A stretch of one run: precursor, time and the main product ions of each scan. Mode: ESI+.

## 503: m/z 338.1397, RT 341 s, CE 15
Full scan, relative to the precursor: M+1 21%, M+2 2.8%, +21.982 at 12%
127.953		39
128.991		43
145.103		48
147.045		42
149.909		100
163.997		35
165.003		44
169.014		37
171.861		40
179.104		47
184.069		52
189.867		48
220.819		40
234.101		44
277.147		45
280.997		47
281.951		40
283.049		40
300.102		40
305.004		58
311.799		56
338.142		37

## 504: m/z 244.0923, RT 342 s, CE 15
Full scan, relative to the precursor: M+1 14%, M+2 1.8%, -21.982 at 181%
129.070		100
130.912		90
135.908		59
145.067		43
147.905		56
153.020		45
160.065		47
171.083		43
175.077		65
175.110		53
176.038		45
176.961		53
177.988		49
184.052		53
185.085		43
185.124		43
188.010		45
200.139		45
203.016		78
207.012		41
211.050		65
229.158		43

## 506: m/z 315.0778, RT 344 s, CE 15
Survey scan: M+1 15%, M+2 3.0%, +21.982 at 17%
103.056		10
113.023		6
123.117		2
128.052		3
130.066		100
131.068		18
150.871		4
165.157		4
173.066		2
185.055		3
186.020		13
187.024		4
205.027		2
205.100		2
224.243		2
226.038		2
234.159		3
265.185		3
279.061		2
279.868		3
299.714		2
313.178		3

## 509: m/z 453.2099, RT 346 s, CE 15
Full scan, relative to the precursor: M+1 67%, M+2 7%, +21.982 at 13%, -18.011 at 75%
131.050		12
149.061		13
183.149		11
185.067		13
189.063		11
195.229		26
203.123		14
211.096		13
243.056		15
260.155		13
276.161		77
277.072		25
277.078		17
277.162		24
277.176		100
278.178		13
278.187		23
279.158		21
279.189		12
368.828		17
371.176		11
453.212		18

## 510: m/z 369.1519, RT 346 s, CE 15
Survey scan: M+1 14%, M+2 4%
121.102		45
124.918		53
147.115		61
148.991		38
149.058		74
165.073		43
189.127		44
195.119		100
197.130		49
199.139		51
199.151		47
211.005		44
235.099		44
243.050		44
254.105		68
255.141		90
289.052		43
294.207		44
322.143		38
331.142		44
353.176		38
369.150		51

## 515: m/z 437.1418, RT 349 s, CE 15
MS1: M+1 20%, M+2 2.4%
150.068		53
151.079		37
175.114		58
187.089		70
208.085		49
215.143		54
226.128		39
228.117		53
246.123		47
247.097		48
261.149		48
265.065		43
271.096		64
293.120		43
300.677		62
313.130		45
341.143		100
341.149		70
342.146		42
356.119		53
359.156		40
371.149		65

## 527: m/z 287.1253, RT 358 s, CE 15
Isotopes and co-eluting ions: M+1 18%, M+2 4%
105.069		43
110.976		65
130.907		44
139.060		84
147.082		49
160.886		41
161.979		37
166.085		37
177.025		39
179.087		41
181.069		47
187.011		41
202.003		42
204.091		53
209.055		35
217.074		34
225.065		38
245.989		100
248.022		44
251.130		35
253.198		62
279.101		35

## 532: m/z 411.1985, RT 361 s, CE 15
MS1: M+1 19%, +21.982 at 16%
105.070		37
107.084		40
111.080		64
119.087		46
128.060		39
138.987		50
148.002		49
159.116		69
159.121		55
166.160		51
171.079		43
180.997		40
199.018		37
218.154		42
219.136		46
231.025		45
235.129		100
235.172		42
237.147		72
253.023		40
352.063		44
370.046		56

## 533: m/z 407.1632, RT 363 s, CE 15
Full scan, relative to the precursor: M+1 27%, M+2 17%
126.950		40
145.103		42
159.114		48
161.042		42
174.063		42
177.165		45
179.046		68
185.133		41
193.032		60
206.072		39
231.141		40
234.871		39
235.127		100
235.172		50
249.097		41
257.141		40
265.016		45
276.065		91
276.071		52
291.823		39
292.120		43
304.062		48

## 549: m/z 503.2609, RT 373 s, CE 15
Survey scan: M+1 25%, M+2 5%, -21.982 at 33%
133.103		1
135.117		1
147.120		1
159.118		2
185.010		1
199.021		1
199.027		1
205.085		1
216.142		1
217.030		2
228.095		1
232.210		1
271.209		1
279.115		1
283.207		1
289.116		2
295.210		1
329.176		1
331.228		1
415.250		1
441.252		1
503.261		100

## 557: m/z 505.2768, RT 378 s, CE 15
129.068		9
145.103		10
161.097		15
175.109		9
187.145		9
189.132		9
197.133		9
199.022		60
217.032		12
329.174		37
329.209		100
330.207		16
331.110		13
331.190		17
332.123		43
332.221		19
333.203		11
333.789		13
372.228		9
401.206		16
465.227		9
505.274		12

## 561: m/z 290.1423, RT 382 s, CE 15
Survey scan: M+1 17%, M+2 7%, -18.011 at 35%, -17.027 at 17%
103.055		2
105.071		1
115.055		100
116.058		11
117.061		1
127.053		2
131.085		2
135.046		3
143.050		30
144.052		4
144.057		1
159.044		5
171.045		14
172.047		2
173.060		5
197.132		1
201.055		57
202.059		13
207.138		1

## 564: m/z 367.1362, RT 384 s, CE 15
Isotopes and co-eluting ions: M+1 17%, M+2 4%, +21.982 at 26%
112.077		5
114.064		5
115.055		18
131.048		5
132.055		10
137.057		6
137.063		18
143.049		23
160.052		15
161.061		12
171.043		13
175.075		21
188.049		15
203.071		100
204.071		9
213.973		5
256.029		5
288.163		24
289.160		12
327.061		5
329.053		5
367.135		10

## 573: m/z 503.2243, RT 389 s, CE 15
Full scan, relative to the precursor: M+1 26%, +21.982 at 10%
141.071		59
161.059		20
169.066		96
177.054		20
183.137		21
199.021		23
199.075		25
227.068		100
228.074		35
274.012		39
327.152		20
327.160		41
328.120		24
328.153		62
329.137		65
329.143		19
331.117		47
331.185		19
431.230		20
450.227		35
486.257		33
503.220		47

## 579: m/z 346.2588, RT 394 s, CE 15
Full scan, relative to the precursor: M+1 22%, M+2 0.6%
105.072		100
107.089		29
118.068		26
122.098		28
140.003		28
145.105		28
157.099		35
165.861		99
166.062		28
171.953		27
174.029		31
229.072		29
231.067		52
254.082		25
256.177		26
275.951		36
295.134		30
297.155		25
301.079		25
306.067		29
328.172		29
335.361		30

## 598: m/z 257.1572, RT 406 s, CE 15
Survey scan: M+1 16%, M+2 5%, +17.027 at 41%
105.072		79
115.056		37
118.063		50
120.088		31
128.064		82
130.076		42
142.079		46
145.097		36
146.061		51
146.100		33
147.079		33
147.117		68
149.134		49
154.076		49
156.891		71
156.933		62
167.087		59
177.024		32
180.087		100
187.112		33
213.100		41
218.111		32

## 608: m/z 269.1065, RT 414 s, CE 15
119.086		51
141.002		36
141.072		47
143.087		77
153.067		56
171.070		39
173.893		69
176.131		38
184.233		36
193.803		53
225.068		56
233.086		75
234.901		47
235.944		43
245.115		62
249.275		54
250.937		60
251.092		40
260.746		41
264.135		43
264.781		100
266.056		57

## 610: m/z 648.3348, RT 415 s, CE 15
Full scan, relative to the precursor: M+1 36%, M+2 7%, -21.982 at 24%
151.076		37
162.149		36
175.150		29
198.141		31
244.890		37
338.088		31
354.901		35
379.690		56
446.134		32
455.317		35
472.298		100
473.311		57
473.321		79
474.333		51
475.335		62
475.343		93
494.984		30
510.273		35
533.378		31
575.938		37
583.656		29
648.325		76

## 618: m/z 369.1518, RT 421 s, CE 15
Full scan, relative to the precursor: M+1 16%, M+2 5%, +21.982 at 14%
115.055		59
129.070		48
142.081		40
151.078		45
154.059		45
169.102		52
194.125		34
195.116		35
210.119		60
220.098		37
223.123		41
229.127		34
229.158		36
235.045		34
241.094		41
272.127		55
277.111		36
304.089		47
314.219		63
329.067		36
329.239		34
355.264		100

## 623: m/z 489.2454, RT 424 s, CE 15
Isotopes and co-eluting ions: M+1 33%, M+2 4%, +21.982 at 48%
118.973		26
121.031		48
175.111		50
215.181		29
226.070		33
272.149		37
290.083		33
310.209		28
311.170		30
314.217		100
315.148		40
315.197		49
315.239		45
325.118		27
363.443		38
365.153		53
376.160		42
386.206		28
409.210		27
452.256		37
480.780		33
489.239		91

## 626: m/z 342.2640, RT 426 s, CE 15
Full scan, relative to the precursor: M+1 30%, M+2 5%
103.000		41
106.047		49
135.082		51
139.914		52
152.975		47
154.861		44
172.994		48
173.895		36
182.024		41
196.863		39
232.032		55
238.171		42
248.273		40
250.729		48
253.299		50
276.905		39
277.296		39
301.178		48
304.370		38
306.281		40
311.074		42
342.260		100

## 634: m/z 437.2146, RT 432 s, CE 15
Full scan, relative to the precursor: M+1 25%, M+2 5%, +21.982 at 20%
107.087		71
161.135		70
199.022		50
229.145		54
239.057		50
265.179		74
282.243		50
309.152		55
309.262		73
316.120		57
317.063		66
326.134		100
330.211		54
330.247		57
336.111		54
339.199		50
344.079		70
390.269		52
395.258		86
395.272		48
396.263		90
424.247		57

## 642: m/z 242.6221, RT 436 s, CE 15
117.930		57
131.088		86
145.968		83
175.986		69
188.056		100

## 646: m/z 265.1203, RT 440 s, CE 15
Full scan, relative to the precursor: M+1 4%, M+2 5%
105.069		41
124.008		31
125.995		45
127.978		61
141.069		100
142.021		41
152.897		43
154.021		43
156.895		73
157.096		63
171.122		63
180.084		65
192.031		51
195.111		41
200.146		90
201.120		100
209.108		43
209.121		39
215.116		65
236.111		39
245.116		39
253.189		37

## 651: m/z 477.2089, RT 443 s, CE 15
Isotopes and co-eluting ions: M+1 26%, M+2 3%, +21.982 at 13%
123.056		100
146.060		29
164.069		13
208.110		10
214.162		11
233.758		17
284.202		10
285.232		22
287.207		11
294.193		11
301.172		32
301.183		12
302.211		39
302.219		24
303.231		12
304.228		30
312.194		12
330.205		60
345.219		12
347.231		25
425.943		11
468.276		14

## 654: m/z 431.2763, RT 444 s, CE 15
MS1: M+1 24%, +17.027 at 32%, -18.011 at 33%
106.078		46
109.100		71
155.086		48
161.129		49
174.025		49
181.904		54
213.062		49
218.865		73
231.946		61
240.060		63
241.098		100
268.076		51
270.087		63
280.933		85
289.180		80
295.093		49
340.832		54
404.231		85
413.232		93
414.283		56
414.300		71
431.277		91

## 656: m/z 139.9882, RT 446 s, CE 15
100.023		32
100.954		52
101.939		32
106.145		42
114.875		30
115.055		80
123.055		70
126.906		30
130.994		62
131.086		28
131.847		30
132.888		100

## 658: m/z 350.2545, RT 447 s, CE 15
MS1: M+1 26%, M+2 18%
115.060		62
115.097		55
141.882		51
144.882		86
158.950		84
164.030		51
171.117		95
173.095		81
185.024		46
188.149		65
193.141		62
196.112		100
211.148		68
213.949		57
223.062		59
223.121		70
249.128		49
255.072		65
266.140		51
281.017		73
299.203		49
320.322		84

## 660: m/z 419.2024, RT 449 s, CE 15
120.997		60
123.117		91
146.097		82
148.111		47
206.893		78
219.071		42
219.141		56
230.848		64
237.151		53
243.131		100
243.143		49
244.021		78
244.136		44
263.167		64
264.019		51
277.180		47
302.153		44
331.320		80
338.117		64
365.708		49
375.304		80
409.410		60

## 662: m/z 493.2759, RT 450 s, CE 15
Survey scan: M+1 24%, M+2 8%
116.986		8
134.077		12
224.920		8
259.114		10
301.226		9
323.388		13
350.317		10
363.809		8
381.844		9
397.100		10
409.117		8
411.269		8
417.259		18
444.781		10
454.268		11
457.084		8
464.416		8
470.047		8
472.562		9
475.269		100
476.270		41
493.277		57

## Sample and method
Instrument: Waters SYNAPT G2-S
